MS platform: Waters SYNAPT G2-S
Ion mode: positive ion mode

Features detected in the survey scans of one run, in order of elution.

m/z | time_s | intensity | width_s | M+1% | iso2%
205.162 | 171 | 1.4e2 | 1 | - | -
301.284 | 172 | 2.0e2 | 2 | - | -
492.280 | 172 | 1.7e2 | 1 | - | -
256.965 | 172 | 1.5e2 | 2 | - | -
477.260 | 172 | 1.6e2 | 1 | - | -
162.008 | 172 | 1.3e2 | 1 | - | -
421.235 | 172 | 1.3e2 | 2 | - | -
269.963 | 172 | 2.0e2 | 1 | - | -
211.913 | 172 | 1.8e2 | 5 | - | -
388.177 | 172 | 1.7e2 | 3 | - | -
149.023 | 172 | 1.5e2 | 2 | - | -
331.213 | 173 | 2.3e2 | 3 | - | -
291.134 | 173 | 2.1e2 | 2 | - | -
308.706 | 173 | 1.4e2 | 2 | - | -
279.093 | 173 | 2.9e2 | 2 | - | -
104.992 | 174 | 1.7e2 | 4 | - | -
240.232 | 174 | 2.0e2 | 8 | - | -
113.951 | 174 | 1.9e2 | 3 | - | -
250.940 | 174 | 1.9e2 | 5 | - | -
256.964 | 174 | 2.5e2 | 3 | - | -
447.257 | 174 | 2.4e2 | 3 | - | -
291.135 | 174 | 2.8e2 | 4 | - | -
171.149 | 176 | 2.2e2 | 4 | - | -
150.111 | 177 | 2.0e2 | 5 | - | -
59.062 | 177 | 1.7e2 | 1 | - | -
291.140 | 178 | 2.1e2 | 1 | - | -
342.721 | 178 | 1.3e2 | 2 | - | -
269.965 | 178 | 2.3e2 | 2 | - | -
120.982 | 178 | 2.3e2 | 1 | - | -
211.912 | 178 | 1.9e2 | 2 | - | -
96.961 | 178 | 1.7e2 | 1 | - | -
175.626 | 178 | 1.5e2 | 2 | - | -
139.123 | 179 | 2.7e2 | 1 | - | -
111.984 | 179 | 2.1e2 | 2 | - | -
558.321 | 179 | 1.6e2 | 2 | - | -
150.113 | 179 | 1.7e2 | 3 | - | -
171.113 | 180 | 1.5e2 | 5 | - | -
448.257 | 180 | 1.5e2 | 3 | - | -
199.178 | 180 | 1.5e2 | 1 | - | -
59.061 | 180 | 1.9e2 | 2 | - | -
